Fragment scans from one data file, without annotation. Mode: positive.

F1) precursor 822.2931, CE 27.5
#Product m/z,intensity
290.081,100
302.081,29
304.060,76
318.076,114
319.084,507
334.107,999
822.297,359

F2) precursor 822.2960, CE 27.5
#Product m/z,intensity
292.097,74
306.075,26
320.091,102
321.100,264
334.107,25
336.123,999
352.154,22
822.295,115

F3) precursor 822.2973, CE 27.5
#Product m/z,intensity
290.081,82
304.061,67
318.076,108
319.084,521
320.091,31
334.107,999
335.078,67
336.123,106
350.102,194
822.305,336

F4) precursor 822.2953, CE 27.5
#Product m/z,intensity
207.066,22
290.081,83
302.081,22
304.060,73
318.076,103
319.084,504
320.089,23
334.107,999
822.296,372

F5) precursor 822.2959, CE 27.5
#Product m/z,intensity
292.096,84
306.075,22
318.076,25
319.083,106
320.090,130
321.099,278
334.107,193
335.111,50
336.123,999
822.293,163

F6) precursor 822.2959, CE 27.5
#Product m/z,intensity
292.096,84
306.075,22
318.076,25
319.083,106
320.090,130
321.099,278
334.107,193
335.111,50
336.123,999
822.293,163

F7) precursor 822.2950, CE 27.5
#Product m/z,intensity
319.083,66
334.107,121
336.123,64
468.145,100
560.191,78
690.182,75
704.197,67
720.229,76
792.252,51
822.296,999

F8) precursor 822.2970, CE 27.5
#Product m/z,intensity
290.081,92
302.081,25
304.061,84
318.076,91
319.084,524
320.090,30
334.107,999
335.111,27
822.297,372

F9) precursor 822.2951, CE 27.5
#Product m/z,intensity
319.085,27
320.092,127
321.099,59
334.107,51
336.123,999
500.171,25
544.158,25
704.196,37
720.233,27
822.297,459

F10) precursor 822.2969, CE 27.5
#Product m/z,intensity
292.097,86
306.076,29
319.083,30
320.091,113
321.099,253
334.107,46
335.110,39
336.123,999
352.154,26
822.290,100

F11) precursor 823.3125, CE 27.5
#Product m/z,intensity
181.086,518
190.062,182
199.075,277
205.086,434
305.117,208
321.113,270
336.134,610
337.128,199
367.154,999
427.176,234

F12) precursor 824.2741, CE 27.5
#Product m/z,intensity
290.081,92
302.082,23
304.060,79
318.076,125
319.084,543
334.107,999
336.123,27
824.275,341

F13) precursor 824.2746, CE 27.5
#Product m/z,intensity
308.128,129
319.084,41
320.090,25
320.129,28
322.108,66
334.107,127
336.123,206
337.131,337
352.154,999
824.270,317

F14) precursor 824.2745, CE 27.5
#Product m/z,intensity
290.081,88
302.081,23
304.060,79
318.076,109
319.084,496
320.091,47
334.107,999
336.123,114
824.276,340

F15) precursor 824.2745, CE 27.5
#Product m/z,intensity
290.081,88
302.081,23
304.060,79
318.076,109
319.084,496
320.091,47
334.107,999
336.123,114
824.276,340

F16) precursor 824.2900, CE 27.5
#Product m/z,intensity
290.080,92
302.080,23
304.060,74
318.076,117
319.084,558
320.092,139
334.107,999
335.111,20
336.122,40
824.289,511

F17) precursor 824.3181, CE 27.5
#Product m/z,intensity
72.045,43
82.066,26
100.076,350
114.091,41
130.087,33
137.023,446
160.097,26
170.118,45
188.128,999
824.318,639

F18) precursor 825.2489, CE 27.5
#Product m/z,intensity
294.076,85
322.071,999

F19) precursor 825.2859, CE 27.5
#Product m/z,intensity
290.082,81
302.081,27
304.060,81
318.076,107
319.084,533
334.107,999
825.286,430

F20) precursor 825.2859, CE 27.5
#Product m/z,intensity
290.082,81
302.081,27
304.060,81
318.076,107
319.084,533
334.107,999
825.286,430

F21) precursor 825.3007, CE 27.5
#Product m/z,intensity
290.081,87
302.081,24
304.060,92
318.076,115
319.084,508
320.089,25
334.107,999
335.113,24
825.302,291

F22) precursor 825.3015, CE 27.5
#Product m/z,intensity
290.080,111
302.082,31
304.060,96
318.076,130
319.084,607
334.107,999
335.110,34
352.156,50
353.158,36
825.301,419

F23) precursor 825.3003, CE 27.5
#Product m/z,intensity
290.081,96
304.060,98
318.075,128
319.084,622
334.107,999
825.302,383

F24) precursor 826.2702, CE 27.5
#Product m/z,intensity
290.081,96
302.081,26
304.060,92
307.084,40
318.075,102
319.084,554
320.091,113
334.107,999
336.123,108
826.268,422

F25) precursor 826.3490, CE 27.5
#Product m/z,intensity
175.039,145
207.065,375
243.065,172
271.059,108
303.086,331
319.084,461
320.092,999
321.097,92
334.107,902
336.123,337

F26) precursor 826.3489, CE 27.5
#Product m/z,intensity
207.065,627
219.101,237
223.060,344
275.091,999
303.086,350
319.084,238
320.091,236
321.097,375
334.107,523
405.155,344

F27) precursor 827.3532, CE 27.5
#Product m/z,intensity
306.077,146
320.055,202
334.071,61
335.079,255
344.090,63
345.101,76
350.102,999
360.123,262
386.103,78
827.353,296

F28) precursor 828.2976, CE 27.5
#Product m/z,intensity
290.082,43
292.097,40
304.060,45
318.075,54
319.084,380
320.093,48
321.100,103
334.107,999
336.123,625
828.291,356

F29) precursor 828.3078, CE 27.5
#Product m/z,intensity
290.081,54
304.060,70
318.076,75
319.084,433
320.091,22
334.107,999
828.307,450

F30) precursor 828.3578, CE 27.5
#Product m/z,intensity
318.076,24
319.084,210
334.107,999
652.325,80
828.360,388

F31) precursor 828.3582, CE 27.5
#Product m/z,intensity
318.076,26
319.084,193
334.107,999
652.326,68
828.359,375

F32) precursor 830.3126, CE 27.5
#Product m/z,intensity
292.096,71
306.077,22
320.092,91
321.100,265
336.123,999
830.313,192

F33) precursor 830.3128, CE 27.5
#Product m/z,intensity
167.070,27
292.096,63
306.075,23
320.092,79
321.099,261
334.107,23
336.123,999
357.133,40
359.148,21
830.311,190

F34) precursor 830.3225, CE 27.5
#Product m/z,intensity
166.063,123
181.086,562
190.062,166
199.075,290
205.086,470
305.116,207
321.112,331
336.136,608
367.154,999
427.175,192

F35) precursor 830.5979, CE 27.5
#Product m/z,intensity
60.045,837
67.055,49
69.071,29
81.071,79
83.086,45
95.086,63
109.102,35
280.264,127
298.275,91
316.284,999

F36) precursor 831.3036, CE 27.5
#Product m/z,intensity
207.066,23
246.049,66
318.075,32
319.084,74
320.092,51
334.107,207
335.113,59
336.125,22
367.137,71
831.305,999

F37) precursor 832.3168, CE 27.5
#Product m/z,intensity
290.081,70
304.060,61
318.076,82
319.084,433
320.090,20
334.107,999
832.315,178

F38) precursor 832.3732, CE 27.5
#Product m/z,intensity
131.049,141
133.029,160
137.060,312
167.070,999
183.065,238
265.086,164
277.086,155
297.112,199
327.123,180
389.160,327

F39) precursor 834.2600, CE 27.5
#Product m/z,intensity
306.076,121
318.076,31
319.083,59
320.055,62
320.092,80
334.070,64
334.107,121
335.079,378
350.102,999
834.259,252

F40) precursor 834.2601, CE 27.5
#Product m/z,intensity
306.076,124
318.076,23
320.056,78
320.092,98
334.071,63
334.109,54
335.079,405
336.123,64
350.102,999
834.259,337

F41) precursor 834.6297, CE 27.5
#Product m/z,intensity
60.045,846
95.086,51
109.101,21
264.268,52
270.278,53
282.279,234
300.289,150
318.300,999

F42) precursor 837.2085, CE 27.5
#Product m/z,intensity
91.055,12
320.097,8
837.209,999

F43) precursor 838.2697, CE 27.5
#Product m/z,intensity
175.039,134
207.065,116
318.076,110
319.084,530
334.107,879
422.101,88
436.117,234
437.126,126
452.149,288
838.270,999

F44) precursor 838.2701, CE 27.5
#Product m/z,intensity
175.039,123
207.065,146
290.081,84
318.076,121
319.084,523
334.107,825
436.118,214
437.126,112
452.149,316
838.270,999

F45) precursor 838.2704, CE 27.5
#Product m/z,intensity
175.039,120
207.065,134
290.081,100
318.076,125
319.084,602
334.107,999
436.117,172
437.126,128
452.149,280
838.270,932

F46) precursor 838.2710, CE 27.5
#Product m/z,intensity
290.081,104
302.081,29
304.060,102
318.076,142
319.084,648
320.092,45
321.099,25
334.107,999
336.123,91
838.269,501

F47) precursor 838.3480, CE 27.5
#Product m/z,intensity
97.029,409
181.086,372
231.065,332
334.109,414
349.107,757
350.114,542
366.111,416
381.133,999
477.154,450
573.195,811

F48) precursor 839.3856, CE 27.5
#Product m/z,intensity
146.945,41
342.082,39
433.243,45
459.216,135
461.233,78
533.253,420
593.274,152
617.306,125
677.327,62
839.384,999

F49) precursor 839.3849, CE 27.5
#Product m/z,intensity
459.216,101
460.225,110
461.234,119
473.235,90
533.254,210
535.269,92
575.264,73
593.275,129
677.299,165
839.386,999

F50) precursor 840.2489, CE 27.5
#Product m/z,intensity
285.076,25
290.081,94
302.083,31
304.061,73
318.076,113
319.084,497
320.092,39
334.107,999
336.123,93
840.250,366

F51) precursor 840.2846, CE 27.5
#Product m/z,intensity
290.081,109
304.061,87
318.076,135
319.084,575
320.089,68
321.099,92
334.107,999
335.111,63
336.123,329
840.282,428

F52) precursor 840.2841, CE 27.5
#Product m/z,intensity
292.096,33
320.092,999
840.286,78

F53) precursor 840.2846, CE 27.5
#Product m/z,intensity
290.081,109
304.061,87
318.076,135
319.084,575
320.089,68
321.099,92
334.107,999
335.111,63
336.123,329
840.282,428

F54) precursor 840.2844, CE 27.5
#Product m/z,intensity
292.097,28
320.092,999
334.108,24
840.284,71

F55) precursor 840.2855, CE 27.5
#Product m/z,intensity
292.096,27
320.092,999
334.107,27
840.282,54

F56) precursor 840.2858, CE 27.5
#Product m/z,intensity
292.096,29
320.092,999
840.286,71

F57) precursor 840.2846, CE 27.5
#Product m/z,intensity
292.096,32
320.091,999
840.286,73

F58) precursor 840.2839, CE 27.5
#Product m/z,intensity
292.097,26
320.092,999
840.283,51

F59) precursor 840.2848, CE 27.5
#Product m/z,intensity
292.097,28
319.084,27
320.092,999
334.107,50
335.110,26
840.290,94

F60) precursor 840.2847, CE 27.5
#Product m/z,intensity
290.080,85
302.083,25
304.060,91
318.076,135
319.084,541
320.089,43
334.107,999
335.110,41
336.114,33
840.284,434

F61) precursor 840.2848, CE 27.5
#Product m/z,intensity
292.096,30
320.092,999
334.108,25
840.284,75

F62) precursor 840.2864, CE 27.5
#Product m/z,intensity
292.097,30
319.084,48
320.092,999
334.107,96
840.285,98

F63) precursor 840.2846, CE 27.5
#Product m/z,intensity
167.070,21
292.097,36
320.092,999
840.281,97

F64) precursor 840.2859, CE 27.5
#Product m/z,intensity
290.081,99
302.081,31
304.061,103
318.076,125
319.084,556
320.092,99
334.107,999
336.123,27
840.284,358

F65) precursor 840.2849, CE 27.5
#Product m/z,intensity
290.081,94
302.081,33
304.060,96
318.076,133
319.084,563
320.090,40
334.107,999
335.111,27
840.284,418

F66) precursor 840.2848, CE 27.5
#Product m/z,intensity
290.081,96
302.081,24
304.060,91
318.076,123
319.084,555
321.099,37
334.107,999
336.123,91
337.126,48
840.283,389

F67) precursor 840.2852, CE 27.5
#Product m/z,intensity
292.097,37
320.092,999
840.286,69

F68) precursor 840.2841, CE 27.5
#Product m/z,intensity
292.096,33
320.092,999
840.286,78

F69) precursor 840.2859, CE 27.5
#Product m/z,intensity
290.081,104
302.081,36
304.060,105
318.076,147
319.084,565
320.091,45
334.107,999
840.285,358

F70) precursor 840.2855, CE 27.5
#Product m/z,intensity
292.097,33
320.092,999
840.287,60

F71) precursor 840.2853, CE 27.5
#Product m/z,intensity
167.070,102
290.081,115
302.082,37
304.060,102
318.076,132
319.084,579
320.091,82
334.107,999
336.124,22
840.284,342

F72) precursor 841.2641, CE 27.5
#Product m/z,intensity
99.045,21
290.080,58
302.082,23
304.060,64
318.076,86
319.084,387
320.091,36
334.107,999
335.112,22

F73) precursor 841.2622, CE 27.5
#Product m/z,intensity
290.081,45
304.060,54
318.076,71
319.084,368
334.107,999

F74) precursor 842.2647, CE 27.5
#Product m/z,intensity
290.081,116
302.080,34
304.060,113
308.091,65
318.076,139
319.084,551
320.091,149
322.106,35
334.107,999
842.267,386

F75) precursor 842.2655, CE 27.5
#Product m/z,intensity
290.081,81
292.096,41
304.060,63
318.076,92
319.084,385
320.092,999
321.094,52
334.107,633
336.122,42
842.265,260

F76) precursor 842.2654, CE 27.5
#Product m/z,intensity
290.081,113
302.082,35
304.061,96
318.076,142
319.084,612
320.090,63
334.107,999
335.110,24
336.122,52
842.265,359

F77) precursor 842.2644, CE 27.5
#Product m/z,intensity
290.081,132
304.060,100
318.076,159
319.084,585
320.092,619
321.095,94
322.097,42
334.107,999
336.123,70
842.266,353

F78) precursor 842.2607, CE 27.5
#Product m/z,intensity
290.081,89
304.060,74
318.076,120
319.084,490
320.091,176
321.095,108
322.099,57
334.107,999
335.111,109
842.264,341

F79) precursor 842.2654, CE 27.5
#Product m/z,intensity
290.081,113
302.082,35
304.061,96
318.076,142
319.084,612
320.090,63
334.107,999
335.110,24
336.122,52
842.265,359

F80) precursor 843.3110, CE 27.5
#Product m/z,intensity
290.081,98
304.060,94
318.076,146
319.084,619
320.088,65
321.094,30
334.107,999
335.111,87
336.119,55
843.311,444

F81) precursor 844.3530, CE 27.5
#Product m/z,intensity
137.060,93
265.086,69
277.086,244
279.101,37
294.088,215
297.112,70
309.112,629
320.091,54
542.180,45
844.356,999

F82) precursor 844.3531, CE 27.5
#Product m/z,intensity
137.060,105
257.096,69
275.107,225
288.078,71
303.102,338
319.084,176
320.090,66
334.108,287
350.102,65
844.354,999

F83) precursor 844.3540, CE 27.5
#Product m/z,intensity
137.060,152
257.096,83
260.082,81
275.106,283
288.078,106
303.101,423
319.083,105
320.091,209
334.107,241
844.357,999

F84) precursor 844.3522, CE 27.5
#Product m/z,intensity
137.060,94
265.086,54
277.086,200
294.089,159
297.111,55
309.112,536
320.091,54
321.093,72
322.097,48
844.354,999

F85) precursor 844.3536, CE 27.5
#Product m/z,intensity
137.060,146
257.096,83
275.106,258
288.079,75
303.101,363
319.083,130
320.090,133
334.107,221
336.118,63
844.358,999

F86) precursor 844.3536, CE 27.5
#Product m/z,intensity
137.060,146
257.096,83
275.106,258
288.079,75
303.101,363
319.083,130
320.090,133
334.107,221
336.118,63
844.358,999

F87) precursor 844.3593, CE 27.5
#Product m/z,intensity
97.029,665
175.039,381
177.055,236
181.086,184
205.050,999
207.065,722
223.060,206
291.123,240
334.108,342
399.144,192

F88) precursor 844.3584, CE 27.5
#Product m/z,intensity
97.029,156
147.044,129
175.039,399
207.065,853
223.060,173
319.083,404
320.089,179
334.107,999
335.111,316
336.116,140

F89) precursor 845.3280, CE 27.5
#Product m/z,intensity
319.083,121
320.091,112
320.130,70
323.116,91
334.107,251
335.109,131
336.122,150
338.138,258
647.238,160
845.327,999

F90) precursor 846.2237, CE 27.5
#Product m/z,intensity
175.039,102
207.065,94
292.061,47
319.084,39
320.054,55
321.063,151
334.107,126
336.086,999
478.113,278
640.166,141

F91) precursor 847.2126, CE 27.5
#Product m/z,intensity
306.075,142
319.086,43
334.071,534
334.106,56
335.079,85
349.096,101
350.104,86
470.124,527
498.119,76
847.212,999

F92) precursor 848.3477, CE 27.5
#Product m/z,intensity
320.092,999
334.108,20
848.349,323

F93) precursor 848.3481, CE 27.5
#Product m/z,intensity
290.081,46
304.060,31
318.075,47
319.084,284
334.107,999
848.349,154

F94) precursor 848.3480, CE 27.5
#Product m/z,intensity
320.092,999
334.109,21
848.349,329

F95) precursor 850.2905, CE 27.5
#Product m/z,intensity
290.081,73
302.080,22
304.060,70
318.076,88
319.084,485
334.107,999
850.291,294

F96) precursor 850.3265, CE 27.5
#Product m/z,intensity
73.029,28
318.076,28
319.083,104
320.091,123
334.107,257
335.111,32
336.122,55
538.224,46
556.230,24
850.329,999

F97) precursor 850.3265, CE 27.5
#Product m/z,intensity
73.029,28
318.076,28
319.083,104
320.091,123
334.107,257
335.111,32
336.122,55
538.224,46
556.230,24
850.329,999

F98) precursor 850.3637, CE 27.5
#Product m/z,intensity
292.096,77
306.076,26
319.084,31
320.091,86
321.100,242
334.107,64
336.123,999
850.367,75

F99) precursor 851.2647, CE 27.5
#Product m/z,intensity
319.084,60
334.107,149
631.170,83
641.153,82
645.186,138
656.181,78
659.166,368
674.191,103
689.212,86
851.264,999

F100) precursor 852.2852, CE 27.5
#Product m/z,intensity
290.081,110
302.081,26
304.060,83
318.076,113
319.084,575
320.090,23
334.107,999
335.110,22
336.122,20
852.284,504

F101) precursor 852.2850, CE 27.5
#Product m/z,intensity
290.081,108
302.080,26
304.060,84
318.076,131
319.084,596
320.089,32
334.107,999
335.111,54
336.120,45
852.284,503

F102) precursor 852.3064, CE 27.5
#Product m/z,intensity
292.097,80
306.077,22
320.091,106
321.099,281
334.107,42
335.112,29
336.123,999
338.139,29
852.301,80

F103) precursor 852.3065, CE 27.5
#Product m/z,intensity
292.097,77
306.076,27
320.091,89
321.099,262
336.123,999
852.304,53

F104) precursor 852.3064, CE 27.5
#Product m/z,intensity
292.097,80
306.077,22
320.091,106
321.099,281
334.107,42
335.112,29
336.123,999
338.139,29
852.301,80

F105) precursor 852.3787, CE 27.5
#Product m/z,intensity
290.081,50
302.080,22
304.060,47
318.076,74
319.084,354
320.090,30
334.107,999
335.112,42
336.119,29
852.385,71

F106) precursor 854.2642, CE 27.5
#Product m/z,intensity
290.081,104
302.080,33
304.060,93
318.076,132
319.084,568
320.092,213
334.107,999
336.122,47
854.270,429

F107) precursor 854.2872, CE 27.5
#Product m/z,intensity
290.081,89
302.081,28
304.060,78
318.076,117
319.084,521
334.107,999
854.287,397

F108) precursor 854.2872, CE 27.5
#Product m/z,intensity
290.081,89
302.081,28
304.060,78
318.076,117
319.084,521
334.107,999
854.287,397

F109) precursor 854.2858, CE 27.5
#Product m/z,intensity
290.081,87
302.081,24
304.060,82
318.076,113
319.084,529
320.092,23
334.107,999
854.286,404

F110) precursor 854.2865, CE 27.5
#Product m/z,intensity
290.081,88
302.081,22
304.060,94
318.076,101
319.084,536
334.107,999
854.286,403

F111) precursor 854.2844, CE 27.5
#Product m/z,intensity
290.081,88
302.081,31
304.060,77
318.076,112
319.084,543
334.107,999
854.286,367

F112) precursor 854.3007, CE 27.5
#Product m/z,intensity
290.081,88
302.081,33
304.060,82
318.076,123
319.084,564
334.107,999
854.301,523

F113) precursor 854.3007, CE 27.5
#Product m/z,intensity
290.081,82
302.081,20
304.060,90
318.076,110
319.084,515
334.107,999
854.301,596

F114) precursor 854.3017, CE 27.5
#Product m/z,intensity
290.081,94
302.082,27
304.060,86
318.076,127
319.084,513
334.107,999
854.302,410

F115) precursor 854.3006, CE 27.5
#Product m/z,intensity
290.081,95
302.081,30
304.060,83
318.076,136
319.084,550
334.107,999
854.300,496

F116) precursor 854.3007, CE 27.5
#Product m/z,intensity
290.081,82
302.081,21
304.060,84
318.076,111
319.084,521
320.090,22
334.107,999
854.302,393

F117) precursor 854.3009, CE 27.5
#Product m/z,intensity
290.081,83
302.081,20
304.061,75
318.076,110
319.084,522
320.091,40
334.107,999
854.301,511

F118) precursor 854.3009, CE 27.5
#Product m/z,intensity
290.081,83
302.081,28
304.060,82
318.076,111
319.084,501
334.107,999
854.302,553

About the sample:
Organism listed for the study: Coptis chinensis
Mass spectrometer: Q Exactive
Dataset: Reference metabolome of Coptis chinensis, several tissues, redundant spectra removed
